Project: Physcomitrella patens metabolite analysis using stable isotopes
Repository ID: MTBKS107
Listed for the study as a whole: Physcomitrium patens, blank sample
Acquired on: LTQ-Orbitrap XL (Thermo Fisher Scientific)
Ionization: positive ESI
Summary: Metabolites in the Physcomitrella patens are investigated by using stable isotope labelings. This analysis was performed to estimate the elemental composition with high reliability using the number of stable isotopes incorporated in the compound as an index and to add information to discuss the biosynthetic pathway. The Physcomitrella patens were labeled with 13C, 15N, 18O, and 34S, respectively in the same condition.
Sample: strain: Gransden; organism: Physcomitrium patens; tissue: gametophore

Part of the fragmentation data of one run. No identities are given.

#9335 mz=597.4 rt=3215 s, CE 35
{"mz_values": [581.3, 507.5, 563.4, 221.2, 391.2, 425.4, 371.2, 441.2, 506.9, 365.3, 399.3, 377.2, 223.2, 281.3, 237.2], "intensity_values": [1000, 510, 180, 167, 99, 75, 57, 56, 52, 52, 44, 43, 43, 42, 41]}

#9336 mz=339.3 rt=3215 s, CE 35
{"mz_values": [280.2, 210.2, 252.3], "intensity_values": [1000, 363, 110]}

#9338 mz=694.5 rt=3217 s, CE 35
{"mz_values": [663.3, 664.3, 531.4, 532.4], "intensity_values": [1000, 313, 253, 79]}

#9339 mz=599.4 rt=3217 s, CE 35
{"mz_values": [581.4, 507.3, 221.2, 563.4, 425.4, 489.4, 371.2, 391.4, 299.2, 441.3, 545.3, 365.3, 251.2, 393.3, 211.3, 233.2, 309.3, 209.2], "intensity_values": [1000, 569, 203, 117, 85, 76, 76, 64, 57, 50, 47, 46, 45, 45, 44, 41, 41, 40]}

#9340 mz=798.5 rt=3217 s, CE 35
{"mz_values": [601.5, 585.6, 780.4, 501.5, 763.2, 668.5, 691.6, 519.4, 531.6, 583.4, 627.3, 309.3, 503.1, 619.0, 557.5, 637.8, 636.4, 662.9], "intensity_values": [1000, 677, 425, 390, 387, 283, 245, 211, 194, 188, 183, 178, 167, 167, 164, 161, 156, 155]}

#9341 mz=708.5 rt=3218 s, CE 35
{"mz_values": [663.3, 607.4], "intensity_values": [1000, 101]}

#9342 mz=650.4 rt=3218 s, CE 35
{"mz_values": [184.1, 590.3, 632.5, 591.3, 593.9, 619.3, 631.4, 618.5, 633.4, 622.5, 601.4, 496.3], "intensity_values": [1000, 435, 184, 182, 119, 100, 88, 67, 64, 48, 45, 41]}

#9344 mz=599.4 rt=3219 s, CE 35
{"mz_values": [581.4, 507.3, 582.3, 580.7, 221.2, 508.3, 563.2, 371.2, 549.3, 373.3, 425.4, 564.3, 375.3, 233.2, 525.4, 566.6, 273.2, 391.2], "intensity_values": [1000, 913, 475, 284, 263, 214, 188, 104, 87, 84, 83, 73, 73, 71, 71, 69, 68, 68]}

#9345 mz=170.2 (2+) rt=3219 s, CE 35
{"mz_values": [252.2, 238.2, 59.0, 280.3, 58.0, 60.1, 140.7, 253.2, 266.2, 281.2, 114.0, 239.2], "intensity_values": [1000, 395, 368, 323, 232, 192, 132, 128, 96, 81, 73, 60]}

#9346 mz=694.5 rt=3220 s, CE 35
{"mz_values": [663.3, 532.4], "intensity_values": [1000, 73]}

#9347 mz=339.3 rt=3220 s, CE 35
{"mz_values": [280.2, 210.2, 252.3], "intensity_values": [1000, 395, 107]}

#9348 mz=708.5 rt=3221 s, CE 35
{"mz_values": [663.3, 607.2, 662.7], "intensity_values": [1000, 113, 109]}

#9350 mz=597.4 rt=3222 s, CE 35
{"mz_values": [581.4, 507.3, 582.4, 221.1, 580.7, 563.4, 508.3, 425.4, 299.3, 371.3, 391.4, 441.4, 287.2, 377.2, 209.2, 493.1, 548.7, 375.4], "intensity_values": [1000, 823, 301, 242, 152, 144, 135, 95, 87, 87, 85, 78, 68, 65, 64, 59, 57, 57]}

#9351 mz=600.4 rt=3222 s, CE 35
{"mz_values": [582.3, 508.4, 507.5, 581.5, 221.2, 564.4, 520.3, 237.3, 207.2, 567.4, 490.4, 392.3, 365.3, 222.1, 391.2, 299.3, 563.7, 199.0], "intensity_values": [1000, 476, 287, 247, 200, 189, 137, 116, 111, 105, 103, 96, 94, 92, 91, 85, 84, 84]}

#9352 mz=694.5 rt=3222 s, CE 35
{"mz_values": [663.3, 532.4, 607.3], "intensity_values": [1000, 84, 46]}

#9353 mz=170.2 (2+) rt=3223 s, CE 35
{"mz_values": [252.2, 238.2, 59.0, 280.3, 58.1, 60.1, 253.2, 140.6, 266.2, 281.2, 210.2, 239.2, 114.1], "intensity_values": [1000, 423, 391, 357, 271, 185, 159, 106, 90, 68, 66, 57, 47]}

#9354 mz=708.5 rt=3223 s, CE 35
{"mz_values": [663.3, 607.2], "intensity_values": [1000, 102]}

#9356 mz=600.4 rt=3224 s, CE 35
{"mz_values": [581.4, 507.3, 582.4, 221.2, 508.3, 583.4, 293.3, 255.2, 391.2, 563.4, 520.2, 564.4, 365.4, 209.2, 299.3, 273.3, 237.2, 401.3], "intensity_values": [1000, 649, 592, 285, 251, 246, 191, 166, 157, 151, 138, 117, 111, 109, 107, 104, 103, 103]}

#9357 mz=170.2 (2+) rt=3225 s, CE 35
{"mz_values": [252.3, 238.3, 59.0, 280.2, 58.0, 60.0, 140.5, 253.3, 281.2, 266.3, 239.4, 114.2, 112.6], "intensity_values": [1000, 420, 365, 339, 263, 167, 151, 89, 64, 62, 61, 51, 41]}

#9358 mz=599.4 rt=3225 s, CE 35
{"mz_values": [507.4, 581.4, 221.2, 563.4, 391.3, 425.5, 580.7, 209.2, 441.3, 377.2, 233.2, 299.1, 359.4, 489.4, 545.5, 371.3, 373.4, 281.2], "intensity_values": [1000, 881, 206, 148, 126, 94, 92, 88, 83, 82, 63, 62, 58, 58, 54, 53, 51, 50]}

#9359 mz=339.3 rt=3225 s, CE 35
{"mz_values": [280.2, 210.3, 252.3], "intensity_values": [1000, 392, 119]}

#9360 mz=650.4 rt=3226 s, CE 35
{"mz_values": [184.1, 590.3, 591.3, 631.4, 593.2, 589.7, 632.6, 622.4, 601.4, 633.4, 619.3, 394.3], "intensity_values": [1000, 274, 123, 117, 105, 105, 86, 62, 56, 47, 47, 43]}

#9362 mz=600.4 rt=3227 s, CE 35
{"mz_values": [581.3, 507.4, 582.4, 221.2, 508.4, 293.3, 583.4, 255.3, 520.5, 365.2, 233.1, 563.3, 391.3, 441.5, 237.3, 564.4, 371.3, 299.3], "intensity_values": [1000, 761, 525, 342, 309, 235, 149, 142, 138, 130, 126, 120, 119, 102, 92, 92, 91, 83]}

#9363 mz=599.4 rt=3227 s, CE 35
{"mz_values": [507.3, 581.4, 221.2, 563.4, 377.4, 425.5, 233.2, 391.2, 441.4, 299.1, 281.2, 489.5, 389.4, 393.4, 493.4, 371.4, 209.3, 247.2], "intensity_values": [1000, 958, 216, 183, 92, 90, 81, 76, 73, 63, 55, 54, 52, 47, 45, 44, 43, 43]}

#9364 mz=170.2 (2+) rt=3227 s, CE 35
{"mz_values": [252.2, 238.3, 280.2, 59.0, 58.0, 60.1, 253.3, 140.7, 114.1, 266.3, 281.4], "intensity_values": [1000, 395, 372, 346, 298, 183, 121, 113, 98, 92, 91]}

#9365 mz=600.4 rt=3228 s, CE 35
{"mz_values": [293.3, 583.5, 582.6, 509.4, 221.2, 508.3, 565.4, 222.2, 521.3, 303.3, 255.3, 275.2, 501.5, 393.3, 367.1, 384.4, 568.4, 281.4], "intensity_values": [1000, 864, 378, 373, 256, 196, 141, 136, 131, 129, 103, 99, 96, 91, 89, 89, 89, 85]}

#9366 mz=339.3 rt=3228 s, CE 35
{"mz_values": [280.2, 210.2, 252.4], "intensity_values": [1000, 415, 116]}

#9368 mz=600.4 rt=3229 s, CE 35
{"mz_values": [507.3, 581.3, 582.3, 508.4, 221.1, 293.2, 520.3, 563.4, 583.4, 233.3, 391.3, 299.2, 493.3, 377.3, 564.3, 209.2, 223.2, 255.2], "intensity_values": [1000, 906, 546, 383, 365, 218, 151, 150, 119, 107, 105, 97, 96, 94, 94, 94, 91, 88]}

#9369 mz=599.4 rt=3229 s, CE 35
{"mz_values": [507.4, 581.4, 221.2, 563.4, 441.4, 377.3, 209.2, 391.4, 233.3, 299.2, 493.2, 365.3, 489.3, 281.2, 207.1, 364.3, 273.2], "intensity_values": [1000, 707, 182, 112, 86, 73, 72, 59, 57, 54, 51, 47, 44, 43, 43, 42, 40]}

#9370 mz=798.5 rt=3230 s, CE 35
{"mz_values": [601.5, 519.4, 763.2, 779.7, 780.7, 663.3, 619.4, 501.4, 681.0, 636.6, 764.2, 740.6, 367.2, 628.9, 618.2, 745.6, 682.5, 679.5], "intensity_values": [1000, 341, 302, 201, 163, 157, 116, 115, 90, 69, 61, 59, 58, 56, 53, 44, 43, 43]}

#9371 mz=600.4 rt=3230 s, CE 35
{"mz_values": [293.2, 583.4, 582.4, 509.4, 508.4, 221.2, 565.4, 521.4, 222.2, 491.4, 365.3, 361.4, 223.2, 501.3, 378.3, 568.4, 527.3, 299.5], "intensity_values": [1000, 666, 335, 281, 207, 144, 102, 89, 84, 77, 74, 65, 65, 63, 61, 57, 56, 53]}

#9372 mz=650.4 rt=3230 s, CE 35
{"mz_values": [184.1, 590.3, 632.5, 591.4, 631.4, 594.2, 589.4], "intensity_values": [1000, 236, 152, 78, 77, 44, 42]}

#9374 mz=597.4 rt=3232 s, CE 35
{"mz_values": [507.3, 581.4, 582.5, 221.2, 508.4, 563.3, 391.3, 580.8, 441.2, 377.3, 299.1, 233.2, 281.1, 493.4, 365.3, 247.3, 564.4, 209.2], "intensity_values": [1000, 603, 219, 208, 192, 127, 95, 89, 84, 80, 65, 62, 59, 55, 53, 50, 48, 46]}

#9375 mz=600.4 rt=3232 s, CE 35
{"mz_values": [507.4, 581.4, 582.4, 508.4, 221.1, 563.4, 377.3, 391.3, 209.2, 441.3, 207.2, 365.3, 564.4, 233.3, 299.3, 364.4, 373.3, 493.3], "intensity_values": [1000, 882, 571, 416, 250, 135, 115, 109, 92, 86, 86, 82, 78, 75, 67, 64, 59, 56]}

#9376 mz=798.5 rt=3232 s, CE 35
{"mz_values": [601.3, 519.4, 763.2, 663.3, 779.8, 780.9, 745.5, 645.3, 309.4, 585.4, 636.6, 501.6, 749.1, 680.7, 738.1, 619.5, 500.9, 681.4], "intensity_values": [1000, 434, 383, 213, 183, 123, 116, 92, 90, 77, 67, 67, 66, 64, 52, 48, 43, 40]}

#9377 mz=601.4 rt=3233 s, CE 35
{"mz_values": [293.3, 583.4, 582.4, 509.3, 508.4, 221.2, 565.5, 507.5, 521.5, 222.2, 564.3, 393.4, 501.5, 223.2, 491.3, 365.3, 378.2, 237.3], "intensity_values": [1000, 630, 398, 365, 296, 112, 104, 81, 72, 64, 61, 59, 53, 52, 52, 51, 49, 47]}

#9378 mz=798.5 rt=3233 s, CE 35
{"mz_values": [602.5, 637.5, 781.5, 636.9, 764.1, 683.5, 519.6, 627.7, 601.2, 739.8, 535.6, 259.3, 755.7, 741.8, 453.4, 285.4, 780.9, 383.3], "intensity_values": [1000, 997, 662, 289, 206, 162, 160, 149, 138, 130, 130, 123, 122, 121, 121, 121, 120, 111]}

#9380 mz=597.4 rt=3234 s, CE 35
{"mz_values": [507.3, 581.4, 508.4, 221.2, 582.5, 563.5, 441.3, 391.2, 364.1, 377.3, 493.3, 365.2, 209.3, 233.1, 281.1, 299.4], "intensity_values": [1000, 460, 263, 179, 151, 82, 82, 80, 66, 61, 52, 52, 49, 46, 45, 44]}

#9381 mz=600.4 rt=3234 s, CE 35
{"mz_values": [507.3, 508.4, 581.5, 582.5, 221.2, 564.4, 391.4, 377.3, 365.3, 352.3, 441.3, 563.4, 209.2, 233.3, 222.2, 520.4, 373.4, 237.2], "intensity_values": [1000, 977, 790, 684, 296, 132, 119, 116, 112, 100, 92, 87, 82, 79, 79, 78, 73, 71]}

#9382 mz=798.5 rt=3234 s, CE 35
{"mz_values": [601.4, 763.2, 519.4, 663.4, 681.2, 501.5, 600.0, 619.0, 645.2, 780.7, 367.2, 779.7, 745.1, 309.3, 683.4], "intensity_values": [1000, 439, 307, 152, 108, 102, 83, 83, 68, 66, 63, 60, 58, 54, 42]}

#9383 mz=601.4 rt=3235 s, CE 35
{"mz_values": [293.2, 583.5, 509.4, 508.3, 582.6, 565.5, 221.2, 393.4, 222.2, 353.3, 527.4, 379.3, 521.4, 378.3, 501.4, 292.6, 507.3, 225.3], "intensity_values": [1000, 933, 844, 401, 263, 139, 120, 83, 80, 79, 77, 77, 73, 70, 63, 63, 60, 55]}

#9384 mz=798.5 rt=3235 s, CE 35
{"mz_values": [602.4, 637.5, 764.2, 520.2, 781.4, 690.0, 601.7, 664.2, 339.4, 587.9, 753.6, 505.3, 715.3, 732.5, 610.5, 617.9, 703.3, 609.7], "intensity_values": [1000, 967, 590, 552, 454, 303, 283, 270, 209, 208, 203, 190, 185, 180, 172, 172, 163, 152]}

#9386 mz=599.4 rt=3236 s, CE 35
{"mz_values": [507.4, 581.4, 508.3, 221.1, 582.4, 441.3, 233.2, 391.3, 563.4, 299.3, 377.1, 373.1, 365.3, 493.3], "intensity_values": [1000, 399, 263, 183, 164, 80, 62, 61, 54, 47, 47, 46, 43, 42]}

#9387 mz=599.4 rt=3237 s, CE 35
{"mz_values": [508.4, 507.6, 582.4, 581.4, 221.2, 564.5, 222.2, 391.4, 520.3, 377.3, 378.3, 441.3, 209.2, 392.3, 563.4, 352.3, 442.3, 299.2], "intensity_values": [1000, 787, 711, 387, 220, 123, 97, 80, 75, 75, 74, 72, 65, 63, 60, 60, 60, 60]}

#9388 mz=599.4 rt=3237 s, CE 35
{"mz_values": [509.4, 583.4, 508.4, 293.3, 582.4, 565.5, 221.3, 507.4, 222.2, 521.3, 442.4, 353.4, 209.2, 287.2, 392.4, 234.3, 545.4, 366.4], "intensity_values": [1000, 886, 568, 466, 366, 160, 129, 113, 102, 91, 84, 79, 78, 73, 57, 57, 56, 54]}

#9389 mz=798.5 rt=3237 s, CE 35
{"mz_values": [601.5, 763.3, 663.4, 681.0, 600.6, 519.3, 780.3, 367.2, 293.2, 501.1, 618.5, 619.5, 636.5, 309.5, 781.1, 583.7, 429.5, 701.6], "intensity_values": [1000, 550, 250, 194, 187, 173, 166, 108, 82, 75, 71, 68, 64, 56, 56, 45, 45, 44]}

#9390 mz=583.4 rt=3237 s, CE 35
{"mz_values": [565.3, 491.3, 221.2, 547.4, 403.3, 375.3, 527.4, 425.4, 509.3, 357.4, 331.3, 301.3, 377.2, 207.3, 287.2, 379.4], "intensity_values": [1000, 340, 142, 132, 110, 93, 63, 53, 49, 43, 43, 43, 42, 42, 41, 41]}

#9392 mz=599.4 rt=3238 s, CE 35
{"mz_values": [507.3, 581.4, 508.4, 221.2, 582.4, 563.5, 441.4, 377.3, 391.4, 365.4, 489.2], "intensity_values": [1000, 320, 263, 200, 170, 82, 67, 52, 47, 44, 41]}

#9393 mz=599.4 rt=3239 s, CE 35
{"mz_values": [508.3, 582.4, 507.4, 581.4, 221.2, 564.4, 377.3, 441.3, 222.1, 442.4, 392.3, 365.3, 563.5, 391.3, 209.2, 378.3, 233.2, 494.4], "intensity_values": [1000, 730, 605, 418, 191, 120, 96, 80, 78, 67, 62, 62, 62, 58, 56, 55, 51, 51]}

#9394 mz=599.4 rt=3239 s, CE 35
{"mz_values": [509.4, 583.5, 508.4, 582.6, 293.3, 565.4, 221.1, 222.2, 443.3, 507.5, 442.3, 378.3, 392.3, 521.3, 393.4, 223.3, 365.3, 366.3], "intensity_values": [1000, 907, 604, 310, 163, 160, 149, 128, 89, 88, 86, 85, 84, 80, 74, 63, 61, 58]}

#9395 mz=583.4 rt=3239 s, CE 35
{"mz_values": [565.3, 491.4, 547.4, 221.1, 375.3, 403.3, 509.4, 425.4, 357.3, 503.4, 527.4, 385.3, 377.3, 283.3, 301.3, 477.4, 277.4, 207.3], "intensity_values": [1000, 519, 158, 147, 103, 102, 86, 74, 66, 61, 61, 60, 57, 56, 44, 43, 41, 40]}

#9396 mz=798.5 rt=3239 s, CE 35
{"mz_values": [601.4, 763.2, 519.3, 680.9, 585.6, 367.5, 663.2, 587.5, 501.4, 745.5, 626.9, 429.0, 618.2, 309.6, 741.4, 547.2, 607.3, 636.5], "intensity_values": [1000, 386, 197, 139, 124, 113, 112, 97, 79, 77, 72, 72, 68, 57, 56, 53, 52, 51]}

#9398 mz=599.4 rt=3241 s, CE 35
{"mz_values": [507.4, 581.4, 221.2, 508.4, 582.4, 563.4, 441.5, 377.3, 391.4, 364.3, 281.2, 209.2, 493.3], "intensity_values": [1000, 367, 166, 156, 138, 68, 65, 53, 52, 47, 45, 43, 40]}

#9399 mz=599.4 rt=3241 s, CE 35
{"mz_values": [508.4, 582.4, 507.4, 581.6, 221.1, 564.5, 442.3, 377.4, 365.3, 222.2, 391.4, 209.3], "intensity_values": [1000, 459, 418, 281, 147, 116, 68, 58, 49, 46, 43, 42]}

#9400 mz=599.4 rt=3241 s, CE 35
{"mz_values": [509.4, 583.6, 508.4, 582.9, 565.5, 221.1, 507.6, 443.3, 293.3, 365.4, 222.1, 379.2, 223.2, 366.2, 442.4, 547.4, 378.4, 495.4], "intensity_values": [1000, 786, 446, 257, 175, 118, 86, 79, 73, 71, 68, 63, 57, 51, 50, 50, 44, 40]}

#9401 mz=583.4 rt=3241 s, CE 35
{"mz_values": [565.4, 491.3, 221.1, 375.3, 403.2, 547.5, 301.3, 377.3, 509.3, 527.5, 425.3, 357.4, 207.3, 287.3, 275.3, 299.2, 247.2, 379.3], "intensity_values": [1000, 598, 193, 183, 117, 111, 74, 74, 71, 70, 68, 68, 62, 60, 58, 58, 54, 53]}

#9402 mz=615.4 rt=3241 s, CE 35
{"mz_values": [523.3, 597.4, 286.3, 221.2, 377.3, 389.2, 579.4, 441.3, 233.1, 407.2, 459.3, 312.3, 285.1, 505.4], "intensity_values": [1000, 450, 196, 144, 86, 74, 65, 62, 56, 53, 52, 47, 47, 45]}

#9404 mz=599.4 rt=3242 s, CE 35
{"mz_values": [507.4, 581.4, 508.4, 221.1, 582.4, 441.3, 391.2, 493.4, 563.3, 281.2, 377.4], "intensity_values": [1000, 326, 196, 175, 117, 82, 53, 53, 51, 45, 43]}

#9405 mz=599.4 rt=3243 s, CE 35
{"mz_values": [508.3, 582.4, 507.4, 581.4, 221.1, 564.4, 365.1, 442.3, 222.2, 563.4, 209.1, 378.3, 391.3, 377.4, 392.3, 233.3], "intensity_values": [1000, 600, 460, 293, 173, 88, 75, 73, 63, 60, 59, 58, 57, 54, 45, 41]}

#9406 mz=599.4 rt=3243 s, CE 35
{"mz_values": [509.4, 583.5, 508.3, 565.4, 221.2, 582.4, 222.2, 209.2, 365.4, 366.4, 443.3, 393.4, 545.2, 282.3, 378.3, 361.4, 491.4, 392.3], "intensity_values": [1000, 993, 485, 147, 120, 104, 84, 60, 57, 54, 53, 51, 49, 48, 47, 46, 44, 42]}

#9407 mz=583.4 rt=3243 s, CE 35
{"mz_values": [565.3, 491.3, 221.2, 375.4, 547.4, 527.4, 403.4, 425.4, 379.3, 509.5, 377.3, 357.3, 385.5, 247.3, 477.4, 217.1, 209.2, 301.2], "intensity_values": [1000, 843, 238, 182, 132, 97, 92, 87, 81, 77, 75, 71, 70, 67, 65, 65, 62, 59]}

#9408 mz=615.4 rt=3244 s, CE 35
{"mz_values": [523.3, 597.4, 286.2, 221.2, 377.3, 579.4, 389.4, 312.2, 285.2, 441.3, 297.1, 407.3, 505.3, 315.2], "intensity_values": [1000, 364, 189, 109, 95, 80, 75, 53, 52, 51, 45, 43, 43, 41]}

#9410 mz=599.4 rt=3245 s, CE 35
{"mz_values": [507.4, 581.4, 508.4, 221.2, 582.5, 563.4, 441.2, 377.2, 493.3, 233.2, 207.1, 364.4], "intensity_values": [1000, 334, 268, 187, 139, 89, 53, 46, 44, 42, 41, 41]}

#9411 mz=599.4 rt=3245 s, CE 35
{"mz_values": [508.3, 582.4, 507.4, 581.4, 221.1, 564.5, 222.2, 442.3, 365.3, 392.4, 299.4, 377.3], "intensity_values": [1000, 642, 343, 206, 135, 125, 88, 68, 49, 48, 45, 45]}

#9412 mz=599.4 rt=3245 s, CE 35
{"mz_values": [583.4, 509.3, 508.5, 582.5, 565.4, 507.6, 221.2, 222.2, 443.3, 378.3, 379.3, 442.4, 392.2, 564.4, 223.1, 366.3, 377.5, 360.3], "intensity_values": [1000, 736, 470, 349, 140, 105, 100, 99, 81, 74, 74, 63, 61, 51, 50, 46, 44, 44]}

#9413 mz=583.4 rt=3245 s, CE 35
{"mz_values": [565.3, 491.5, 221.1, 375.2, 547.4, 509.3, 377.3, 425.3, 385.4, 357.3, 247.2, 403.4, 527.2, 490.8, 209.2, 311.3, 235.3, 401.4], "intensity_values": [1000, 638, 225, 186, 144, 123, 100, 97, 88, 84, 69, 65, 62, 61, 59, 55, 55, 52]}

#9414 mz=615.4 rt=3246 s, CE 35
{"mz_values": [523.3, 597.4, 286.3, 221.2, 377.2, 579.4, 389.3, 459.3, 312.3, 441.3, 285.3, 505.4, 407.3, 233.2], "intensity_values": [1000, 399, 161, 112, 88, 80, 64, 62, 62, 61, 55, 55, 49, 47]}

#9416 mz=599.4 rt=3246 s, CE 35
{"mz_values": [507.4, 581.4, 508.3, 221.1, 582.5, 441.3, 563.4, 377.2, 391.3, 364.3, 493.3, 299.3], "intensity_values": [1000, 372, 237, 214, 160, 63, 62, 60, 49, 49, 49, 47]}

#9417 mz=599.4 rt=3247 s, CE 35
{"mz_values": [508.4, 507.4, 582.4, 581.4, 221.2, 564.5, 365.3, 391.3, 222.1, 441.2, 377.3, 392.4, 563.6, 209.2, 281.2, 364.3, 233.3, 442.3], "intensity_values": [1000, 631, 609, 484, 203, 99, 82, 78, 78, 64, 57, 53, 53, 52, 46, 46, 44, 44]}

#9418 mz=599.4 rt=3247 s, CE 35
{"mz_values": [509.4, 583.4, 508.3, 582.6, 221.1, 222.2, 565.4, 223.2, 209.2, 507.3, 495.5, 365.4, 393.4, 392.3, 443.4, 360.3, 442.3, 366.4], "intensity_values": [1000, 765, 459, 180, 129, 120, 115, 70, 63, 62, 53, 49, 48, 48, 47, 46, 45, 44]}

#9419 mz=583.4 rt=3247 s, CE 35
{"mz_values": [565.5, 491.5, 375.3, 221.2, 547.4, 403.5, 527.5, 357.2, 509.3, 247.3, 425.4, 385.5, 377.4, 301.3, 427.3, 275.3, 401.3, 235.2], "intensity_values": [1000, 561, 196, 185, 134, 92, 89, 88, 84, 79, 71, 69, 66, 63, 62, 61, 56, 54]}

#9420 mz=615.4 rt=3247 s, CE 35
{"mz_values": [523.3, 597.4, 286.2, 221.1, 377.2, 389.3, 579.4, 233.2, 441.4, 407.3, 312.3, 287.3, 505.4, 285.2, 509.3], "intensity_values": [1000, 473, 196, 157, 94, 88, 78, 73, 64, 61, 60, 59, 52, 50, 42]}

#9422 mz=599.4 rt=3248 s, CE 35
{"mz_values": [507.3, 581.4, 221.1, 508.4, 582.4, 391.3, 563.4, 441.3, 299.3, 377.2, 233.2, 365.3, 489.4], "intensity_values": [1000, 375, 197, 186, 147, 77, 76, 68, 54, 51, 47, 46, 41]}

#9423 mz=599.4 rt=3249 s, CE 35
{"mz_values": [508.4, 582.4, 507.4, 581.4, 221.3, 222.2, 564.4, 392.3, 391.2, 365.3, 442.3, 377.3, 441.3, 494.3, 209.2, 490.3, 520.3, 378.3], "intensity_values": [1000, 637, 418, 282, 186, 87, 86, 67, 56, 53, 52, 50, 49, 47, 47, 46, 45, 45]}
